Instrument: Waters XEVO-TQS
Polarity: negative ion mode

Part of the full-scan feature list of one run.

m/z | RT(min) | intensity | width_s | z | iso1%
180.279 | 0.92 | 3.2e6 | 79 | - | -
156.847 | 0.92 | 3.0e6 | 18 | - | -
174.581 | 0.92 | 2.9e6 | 63 | - | -
217.475 | 0.92 | 2.9e6 | 21 | - | -
237.129 | 0.92 | 2.9e6 | 29 | - | -
119.073 | 0.92 | 2.8e6 | 66 | - | -
246.924 | 0.92 | 2.7e6 | 18 | - | -
217.667 | 0.92 | 2.6e6 | 26 | - | -
237.001 | 0.92 | 2.3e6 | 16 | - | -
247.116 | 0.92 | 2.2e6 | 32 | - | -
255.374 | 0.97 | 1.2e7 | 87 | - | -
283.478 | 0.97 | 1.2e7 | 18 | - | -
255.438 | 0.97 | 1.1e7 | 55 | - | -
283.414 | 0.97 | 1.1e7 | 16 | - | -
254.670 | 0.97 | 9.8e6 | 21 | - | -
255.502 | 0.97 | 9.1e6 | 18 | - | -
296.922 | 0.97 | 8.7e6 | 11 | - | -
62.283 | 0.97 | 8.1e6 | 26 | - | -
254.606 | 0.97 | 7.4e6 | 21 | - | -
61.451 | 0.97 | 7.0e6 | 26 | - | -
296.858 | 0.97 | 6.7e6 | 16 | - | -
117.025 | 0.97 | 6.6e6 | 18 | - | -
172.660 | 0.97 | 6.4e6 | 26 | - | -
240.842 | 0.97 | 6.3e6 | 11 | - | -
172.980 | 0.97 | 6.2e6 | 16 | - | -
172.916 | 0.97 | 6.0e6 | 16 | - | -
146.987 | 0.97 | 5.5e6 | 55 | - | -
240.970 | 0.97 | 5.4e6 | 13 | - | -
200.894 | 0.97 | 5.2e6 | 34 | - | -
155.054 | 0.97 | 4.9e6 | 18 | - | -
240.778 | 0.97 | 4.9e6 | 26 | - | -
283.670 | 0.97 | 4.9e6 | 13 | - | -
174.901 | 0.97 | 4.7e6 | 13 | - | -
172.532 | 0.97 | 4.7e6 | 42 | - | -
172.468 | 0.97 | 4.6e6 | 16 | - | -
196.988 | 0.97 | 4.6e6 | 29 | - | -
116.576 | 0.97 | 4.5e6 | 47 | - | -
298.778 | 0.97 | 4.4e6 | 34 | - | -
146.667 | 0.97 | 4.3e6 | 16 | - | -
147.179 | 0.97 | 4.3e6 | 45 | - | -
284.182 | 0.97 | 4.3e6 | 16 | - | -
154.862 | 0.97 | 4.2e6 | 13 | - | -
146.603 | 0.97 | 4.1e6 | 68 | - | -
298.650 | 0.97 | 4.0e6 | 53 | - | -
265.169 | 0.97 | 4.0e6 | 13 | - | -
170.932 | 0.97 | 3.9e6 | 58 | - | -
170.868 | 0.97 | 3.9e6 | 29 | - | -
116.512 | 0.97 | 3.9e6 | 24 | - | -
232.711 | 0.97 | 3.6e6 | 34 | - | -
283.734 | 0.97 | 3.6e6 | 16 | - | -
201.342 | 0.97 | 3.5e6 | 34 | - | -
338.981 | 0.97 | 3.5e6 | 13 | - | -
220.932 | 0.97 | 3.4e6 | 16 | - | -
498.887 | 0.97 | 3.4e6 | 90 | - | -
170.804 | 0.97 | 3.3e6 | 45 | - | -
94.936 | 0.97 | 3.3e6 | 32 | - | -
298.522 | 0.97 | 3.3e6 | 55 | - | -
155.182 | 0.97 | 3.3e6 | 13 | - | -
94.744 | 0.97 | 3.3e6 | 32 | - | -
265.041 | 0.97 | 3.3e6 | 37 | - | -
246.860 | 0.97 | 3.3e6 | 13 | - | -
421.240 | 0.97 | 3.2e6 | 16 | - | -
338.789 | 0.97 | 3.2e6 | 13 | - | -
217.731 | 0.97 | 3.2e6 | 13 | - | -
154.670 | 0.97 | 3.2e6 | 37 | - | -
156.783 | 0.97 | 3.1e6 | 26 | - | -
236.809 | 0.97 | 3.1e6 | 11 | - | -
233.031 | 0.97 | 3.1e6 | 18 | - | -
154.798 | 0.97 | 3.0e6 | 40 | - | -
232.583 | 0.97 | 3.0e6 | 16 | - | -
217.795 | 0.97 | 3.0e6 | 34 | - | -
176.758 | 0.97 | 2.9e6 | 18 | - | -
220.740 | 0.97 | 2.8e6 | 18 | - | -
220.868 | 0.97 | 2.7e6 | 29 | - | -
196.604 | 0.97 | 2.7e6 | 21 | - | -
325.281 | 0.97 | 2.6e6 | 18 | - | -
398.771 | 0.97 | 2.6e6 | 29 | - | -
196.796 | 0.97 | 2.5e6 | 13 | - | -
264.785 | 0.97 | 2.5e6 | 26 | - | -
398.707 | 0.97 | 2.5e6 | 21 | - | -
146.539 | 1.01 | 4.7e6 | 13 | - | -
119.009 | 1.01 | 2.2e6 | 32 | - | -
398.643 | 1.01 | 2.1e6 | 40 | - | -
269.138 | 1.05 | 2.7e6 | 61 | - | -
233.160 | 1.05 | 2.7e6 | 21 | - | -
156.911 | 1.05 | 2.6e6 | 32 | - | -
451.134 | 1.10 | 3.6e6 | 45 | - | -
479.235 | 1.10 | 2.6e6 | 82 | - | -
498.439 | 1.10 | 2.3e6 | 84 | - | -
449.981 | 1.14 | 9.0e6 | 79 | - | -
449.853 | 1.19 | 7.6e6 | 74 | - | -
478.211 | 1.19 | 7.4e6 | 79 | - | -
477.827 | 1.19 | 5.9e6 | 68 | - | -
179.767 | 1.19 | 4.1e6 | 58 | - | -
450.814 | 1.19 | 4.0e6 | 40 | - | -
479.427 | 1.19 | 3.4e6 | 74 | - | -
222.660 | 1.19 | 1.8e6 | 24 | - | -
118.881 | 1.19 | 1.6e6 | 29 | - | -
478.467 | 1.23 | 6.5e6 | 71 | - | -
450.622 | 1.23 | 5.2e6 | 79 | - | -
